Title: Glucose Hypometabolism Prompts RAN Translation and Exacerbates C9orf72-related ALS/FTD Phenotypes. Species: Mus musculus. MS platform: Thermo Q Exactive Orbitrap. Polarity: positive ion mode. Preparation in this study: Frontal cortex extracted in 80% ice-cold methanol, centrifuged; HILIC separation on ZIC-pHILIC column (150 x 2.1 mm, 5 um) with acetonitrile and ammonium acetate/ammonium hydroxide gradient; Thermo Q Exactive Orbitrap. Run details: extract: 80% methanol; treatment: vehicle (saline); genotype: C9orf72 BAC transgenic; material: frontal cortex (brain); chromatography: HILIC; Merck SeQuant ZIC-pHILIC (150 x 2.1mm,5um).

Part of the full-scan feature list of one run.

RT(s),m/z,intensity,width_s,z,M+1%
706,214.047,3.8e5,11,-,-
706,116.010,2.7e5,13,-,-
706,115.039,9.5e4,11,-,-
706,544.058,7.4e4,7,-,-
706,150.076,6.4e4,13,-,-
706,147.082,5.8e4,31,-,-
706,156.065,5.3e4,32,-,-
706,234.096,5.2e4,19,-,-
706,127.050,5.0e4,18,-,-
706,440.132,4.7e4,10,-,-
707,248.052,2.9e5,12,-,-
707,345.033,2.6e5,8,-,-
707,320.073,1.2e5,10,-,-
707,148.073,7.5e4,34,-,-
707,486.052,5.0e4,6,-,-
707,566.039,3.9e4,10,-,-
707,233.914,3.6e4,17,-,-
707,373.048,3.2e4,7,-,-
707,154.049,2.5e4,13,-,-
708,238.091,4.1e5,17,-,-
708,306.058,1.7e5,11,-,-
708,250.998,1.6e5,16,-,-
708,261.119,1.4e5,13,-,-
708,425.020,5.8e4,6,-,-
708,162.123,5.8e4,34,-,-
708,184.060,4.8e4,26,-,-
708,367.016,3.7e4,6,-,-
708,480.103,3.5e4,5,-,-
708,141.014,3.3e4,5,-,-
708,251.185,3.3e4,336,-,-
708,164.081,2.9e4,18,-,-
709,336.021,1.7e5,14,-,-
709,166.086,1.4e5,130,-,-
709,102.091,1.3e5,53,-,-
709,147.070,5.9e4,43,-,-
709,279.118,5.4e4,26,-,-
709,192.069,5.3e4,20,-,-
709,396.160,4.8e4,14,-,-
709,156.102,4.2e4,368,-,-
709,174.033,4.2e4,11,-,-
709,217.988,2.7e4,10,-,-
711,90.055,3.9e5,253,-,-
711,242.076,3.6e5,11,-,-
711,253.008,2.6e5,16,-,-
711,128.107,1.1e5,384,-,-
711,177.086,9.3e4,19,-,-
711,323.109,7.2e4,16,-,-
711,228.122,5.6e4,25,-,-
711,230.102,4.8e4,13,-,-
711,182.081,4.4e4,41,-,-
711,187.107,4.2e4,19,-,-
711,210.976,4.0e4,7,-,-
711,346.160,3.7e4,17,-,-
711,132.054,3.2e4,12,-,-
712,206.065,3.6e5,10,-,-
712,560.077,3.3e5,14,1,25
712,255.064,1.7e5,11,-,-
712,250.091,1.7e5,12,-,-
712,346.125,1.2e5,11,-,-
712,134.050,7.9e4,11,-,-
712,134.040,6.8e4,10,-,-
712,260.034,6.0e4,16,-,-
712,176.961,5.4e4,18,-,-
712,259.092,5.2e4,13,-,-
712,370.050,4.7e4,8,-,-
712,689.209,4.6e4,11,-,-
712,322.025,4.1e4,13,-,-
712,324.044,3.8e4,11,-,-
712,84.057,3.1e4,37,-,-
713,317.073,3.3e5,11,-,-
713,684.254,2.3e5,17,1,28
713,292.113,2.0e5,17,-,-
713,230.042,1.9e5,16,-,-
713,136.049,1.4e5,13,-,-
713,568.136,1.2e5,12,-,-
713,272.979,1.1e5,11,-,-
713,177.052,9.2e4,17,-,-
713,304.078,6.7e4,17,-,-
713,198.020,6.0e4,11,-,-
713,147.071,5.2e4,18,-,-
713,339.055,5.1e4,8,-,-
713,269.074,5.1e4,7,-,-
713,339.069,4.7e4,10,-,-
713,191.102,4.6e4,6,-,-
713,133.076,3.6e4,122,-,-
713,330.985,2.9e4,7,-,-
714,106.050,4.5e5,18,-,-
714,187.071,2.6e5,11,-,-
714,122.027,1.8e5,23,-,-
714,217.081,1.5e5,18,-,-
714,74.023,1.5e5,13,-,-
714,343.011,1.1e5,10,-,-
714,133.060,9.9e4,24,-,-
714,193.081,7.9e4,13,-,-
714,134.039,7.4e4,12,-,-
714,267.097,6.3e4,12,-,-
714,145.097,6.0e4,50,-,-
714,94.052,4.5e4,128,-,-
714,222.000,4.3e4,8,-,-
714,140.082,4.3e4,30,-,-
714,137.107,3.9e4,98,-,-
714,291.064,3.6e4,13,-,-
714,199.071,3.3e4,5,-,-
715,262.139,2.6e5,10,-,-
715,276.014,1.7e5,10,-,-
715,199.034,1.5e5,12,-,-
715,276.155,1.4e5,11,-,-
715,182.063,1.2e5,11,-,-
715,257.089,1.0e5,13,-,-
715,297.980,1.0e5,10,-,-
715,254.032,9.8e4,11,-,-
715,132.065,7.8e4,75,-,-
715,185.114,7.5e4,13,-,-
715,241.985,7.3e4,13,-,-
715,210.075,7.2e4,11,-,-
715,235.080,7.1e4,10,-,-
715,126.091,6.6e4,46,-,-
715,209.059,6.3e4,11,-,-
715,164.143,5.8e4,361,-,-
715,296.054,5.7e4,18,-,-
715,279.154,5.6e4,14,-,-
715,289.078,4.3e4,8,-,-
715,308.114,3.9e4,19,-,-
717,285.120,1.7e5,23,-,-
717,304.161,1.5e5,10,-,-
717,500.090,1.1e5,11,-,-
717,389.048,6.3e4,12,-,-
717,228.097,4.5e4,8,-,-
717,159.076,3.6e4,24,-,-
718,330.072,2.4e5,19,1,16
718,308.075,9.9e4,13,-,-
718,466.061,8.4e4,11,-,-
718,564.097,7.8e4,10,-,-
718,184.027,7.3e4,11,-,-
718,79.990,6.3e4,13,-,-
718,179.063,5.8e4,365,-,-
718,122.081,5.5e4,26,-,-
718,375.060,3.4e4,5,-,-
718,212.031,3.1e4,8,-,-
718,198.016,2.3e4,7,-,-
719,309.165,2.2e5,18,1,18
719,221.076,1.9e5,20,-,-
719,569.054,1.3e5,12,-,-
719,290.134,1.3e5,11,-,-
719,347.024,8.9e4,12,-,-
719,484.275,8.6e4,16,-,-
719,395.066,8.3e4,16,-,-
719,389.131,5.9e4,14,-,-
719,257.041,5.6e4,11,-,-
719,198.052,5.5e4,12,-,-
719,278.097,4.8e4,11,-,-
719,471.217,3.3e4,5,-,-
720,212.043,3.0e5,11,1,18
720,342.068,1.6e5,13,-,-
720,219.097,1.5e5,14,-,-
720,506.013,4.6e4,13,-,-
720,252.107,3.8e4,19,-,-
720,203.031,3.4e4,6,-,-
720,219.174,2.4e4,13,-,-
721,315.079,5.6e4,11,-,-
722,220.019,1.7e5,23,-,-
722,629.205,3.5e4,7,-,-
722,161.092,2.4e4,18,-,-
724,205.154,4.6e5,16,1,10
724,216.086,3.7e5,12,1,9
724,450.017,2.5e5,13,1,13
724,293.097,7.0e4,11,-,-
724,140.070,4.3e4,366,-,-
724,198.075,3.9e4,10,-,-
724,234.110,3.5e4,11,-,-
724,855.062,3.1e4,8,-,-
725,615.153,1.0e5,13,-,-
725,400.243,9.6e4,33,-,-
725,170.081,4.6e4,78,-,-
725,405.198,4.4e4,24,-,-
725,147.071,4.3e4,13,-,-
725,278.086,3.8e4,28,-,-
725,245.076,3.5e4,6,-,-
725,193.133,2.7e4,7,-,-
726,338.075,3.1e5,13,1,9
726,357.055,9.5e4,10,-,-
726,394.127,9.2e4,12,-,-
726,285.069,7.2e4,10,-,-
726,245.041,6.4e4,11,-,-
726,256.165,3.5e4,23,-,-
726,134.081,3.2e4,45,-,-
726,234.096,3.0e4,10,-,-
726,108.068,2.7e4,118,-,-
726,664.169,2.7e4,11,-,-
726,874.094,2.7e4,7,-,-
726,184.064,2.3e4,7,-,-
727,205.118,3.2e5,9,-,-
727,469.048,1.3e5,10,-,-
727,263.087,7.2e4,15,-,-
727,227.115,5.0e4,11,-,-
727,340.027,3.9e4,11,-,-
729,177.102,4.3e5,22,1,12
729,241.048,3.9e5,13,1,8
729,244.092,1.5e5,13,-,-
729,346.039,8.2e4,11,-,-
729,588.086,4.2e4,11,-,-
729,290.145,4.1e4,10,-,-
729,305.108,3.7e4,17,-,-
729,230.139,3.2e4,224,-,-
729,227.060,2.8e4,10,-,-
729,231.133,2.4e4,9,-,-
730,630.069,1.6e5,11,1,25
730,422.035,1.1e5,21,-,-
730,296.097,8.9e4,34,-,-
730,206.077,8.7e4,48,-,-
730,405.008,5.2e4,15,-,-
730,749.106,4.7e4,10,-,-
730,709.934,4.6e4,6,-,-
730,120.055,4.2e4,344,-,-
730,524.101,3.9e4,6,-,-
730,187.107,3.8e4,22,-,-
730,828.088,3.3e4,11,-,-
730,130.122,3.0e4,330,-,-
730,153.077,2.8e4,53,-,-
730,349.116,2.6e4,6,-,-
730,652.051,2.5e4,6,-,-
731,237.107,6.7e4,10,-,-
731,103.061,6.6e4,12,-,-
731,200.022,2.8e4,6,-,-
731,96.063,2.7e4,38,-,-
731,132.072,2.6e4,25,-,-
732,371.035,1.8e5,10,-,-
732,620.098,4.1e4,11,-,-
732,697.099,3.8e4,5,-,-
732,163.127,3.0e4,12,-,-
733,233.041,1.2e5,10,-,-
733,351.040,6.3e4,10,-,-
733,126.066,5.2e4,366,-,-
733,252.143,4.2e4,72,-,-
733,490.072,4.0e4,10,-,-
733,322.106,3.2e4,47,-,-
733,215.094,2.8e4,96,-,-
733,178.072,2.5e4,6,-,-
735,706.063,1.4e5,9,1,19
735,255.064,1.1e5,9,-,-
735,249.053,1.0e5,9,-,-
735,188.055,8.4e4,7,-,-
735,212.105,4.7e4,20,-,-
735,710.077,4.3e4,20,-,-
735,846.306,3.4e4,11,-,-
735,579.071,3.0e4,6,-,-
735,108.044,2.4e4,9,-,-
736,168.065,3.8e5,10,1,9
736,447.031,1.1e5,9,-,-
736,176.961,5.5e4,20,-,-
736,459.901,4.2e4,16,-,-
737,126.055,3.8e5,365,1,8
737,127.039,4.9e4,15,-,-
737,263.027,3.0e4,33,-,-
738,140.010,3.0e5,11,-,-
738,116.010,1.9e5,10,-,-
738,256.927,1.0e5,12,-,-
738,507.917,8.2e4,7,-,-
738,409.940,7.1e4,9,-,-
738,204.094,5.9e4,9,-,-
738,213.987,5.7e4,9,-,-
738,605.893,4.6e4,9,-,-
738,260.010,3.3e4,30,-,-
738,218.984,3.3e4,26,-,-
738,373.910,3.2e4,15,-,-
740,433.886,3.6e5,15,1,6
740,336.893,2.8e5,15,-,-
740,196.961,1.6e5,9,-,-
740,353.920,1.5e5,16,-,-
740,98.984,1.3e5,11,-,-
740,400.900,1.1e5,12,-,-
740,311.963,7.6e4,9,-,-
740,392.914,7.1e4,9,-,-
740,294.937,5.5e4,9,-,-
740,116.053,4.6e4,17,-,-
740,112.039,4.5e4,368,-,-
740,531.863,4.3e4,15,-,-
740,396.860,3.4e4,11,-,-
740,540.832,3.2e4,24,-,-
740,115.039,2.9e4,10,-,-
740,514.836,2.8e4,15,-,-
740,430.861,2.8e4,14,-,-
740,490.890,2.6e4,7,-,-
741,97.028,2.6e5,12,-,-
741,487.115,2.2e5,12,1,18
741,112.050,2.0e5,28,-,-
741,254.042,1.7e5,12,-,-
741,450.924,5.0e4,14,-,-
741,573.818,4.2e4,14,-,-
741,414.883,3.4e4,19,-,-
741,218.942,3.1e4,16,-,-
741,399.903,3.0e4,10,-,-
741,372.045,2.7e4,9,-,-
741,278.097,2.6e4,11,-,-
742,253.008,2.4e5,15,-,-
742,248.087,1.2e5,16,-,-
742,195.005,6.0e4,11,-,-
742,316.960,3.4e4,15,-,-
742,279.004,3.3e4,24,-,-
742,272.052,3.3e4,10,-,-
742,414.895,3.0e4,19,-,-
742,103.955,2.4e4,36,-,-
743,262.139,8.0e4,11,-,-
743,300.083,7.1e4,11,-,-
743,370.958,2.7e4,9,-,-
743,493.852,2.3e4,9,-,-
745,194.048,1.3e5,60,-,-
745,304.078,7.7e4,12,-,-
745,292.078,7.7e4,12,-,-
745,301.152,2.7e4,12,-,-
746,438.841,2.1e5,23,-,-
746,122.060,4.4e4,328,-,-
746,202.107,4.1e4,16,-,-
746,163.125,3.7e4,49,-,-
746,235.912,3.2e4,55,-,-
746,270.063,3.0e4,17,-,-
746,654.768,2.6e4,19,-,-
747,192.032,2.7e5,15,-,-
747,291.129,2.1e5,11,1,12
747,191.066,1.9e5,11,-,-
747,260.052,1.8e5,13,-,-
747,283.018,1.5e5,15,-,-
747,145.049,1.1e5,10,-,-
747,284.052,5.5e4,13,-,-
747,416.872,5.1e4,24,-,-
747,212.084,4.8e4,38,-,-
747,146.027,4.1e4,25,-,-
748,278.063,2.3e5,15,-,-
748,322.089,6.6e4,13,-,-
748,263.052,5.4e4,13,-,-
748,477.912,3.8e4,16,-,-
748,224.185,3.4e4,223,-,-
748,451.166,2.9e4,10,-,-
750,261.036,2.6e5,20,-,-
750,109.028,4.4e4,13,-,-
750,212.105,4.2e4,47,-,-
750,207.005,2.6e4,9,-,-
751,233.914,3.3e4,116,-,-
752,286.068,2.9e4,10,-,-
753,562.153,1.7e5,14,1,25
753,460.823,3.6e4,21,-,-
753,484.115,3.1e4,8,-,-
753,446.105,3.1e4,9,-,-
753,210.169,2.5e4,57,-,-
753,464.115,2.3e4,8,-,-
755,358.875,6.2e4,41,-,-
755,323.090,4.8e4,14,-,-
755,276.107,2.6e4,13,-,-
756,243.073,2.2e5,27,1,8
756,212.149,5.8e4,83,-,-
756,163.126,3.6e4,20,-,-
756,404.094,3.6e4,10,-,-
756,444.269,2.9e4,23,-,-
757,369.248,1.3e5,21,1,20
759,195.122,1.9e5,82,-,-
759,188.115,1.6e5,9,2,19
759,352.099,8.5e4,9,-,-
759,185.128,7.7e4,18,-,-
759,193.143,6.2e4,87,-,-
759,165.008,4.1e4,23,-,-
760,237.015,4.6e5,12,1,8
760,313.028,3.2e5,12,1,8
760,291.047,3.1e5,12,1,9
760,290.063,2.3e5,12,1,11
760,316.078,2.2e5,12,1,9
760,329.004,4.9e4,80,-,-
760,104.090,3.9e4,24,-,-
760,182.021,3.6e4,9,-,-
760,432.367,3.4e4,22,-,-
760,300.191,3.2e4,18,-,-
760,348.139,3.2e4,10,-,-
761,308.074,3.7e5,12,1,8
761,140.994,6.5e4,12,-,-
761,375.223,5.9e4,13,-,-
761,139.039,4.7e4,12,-,-
761,191.010,4.0e4,12,-,-
761,140.037,3.5e4,21,-,-
762,321.057,1.0e5,13,-,-
762,163.126,3.4e4,24,-,-
764,303.047,2.6e5,13,-,-
764,256.100,9.3e4,35,-,-
764,179.128,5.9e4,27,-,-
764,459.114,4.0e4,14,-,-
765,357.248,1.2e5,22,1,18
765,343.039,4.2e4,13,-,-
765,164.081,3.7e4,91,-,-
765,75.100,2.7e4,218,-,-
766,449.076,8.6e4,12,-,-
766,304.078,5.0e4,12,-,-
766,380.857,3.7e4,28,-,-
768,240.924,5.3e4,41,-,-
768,76.076,5.1e4,36,-,-
769,94.065,3.3e4,208,-,-
769,219.169,2.4e4,18,-,-
770,142.948,1.2e5,38,-,-
770,262.906,3.6e4,28,-,-
770,186.016,2.7e4,10,-,-
770,305.079,2.7e4,19,-,-
771,163.140,4.1e4,43,-,-
771,152.099,2.6e4,48,-,-
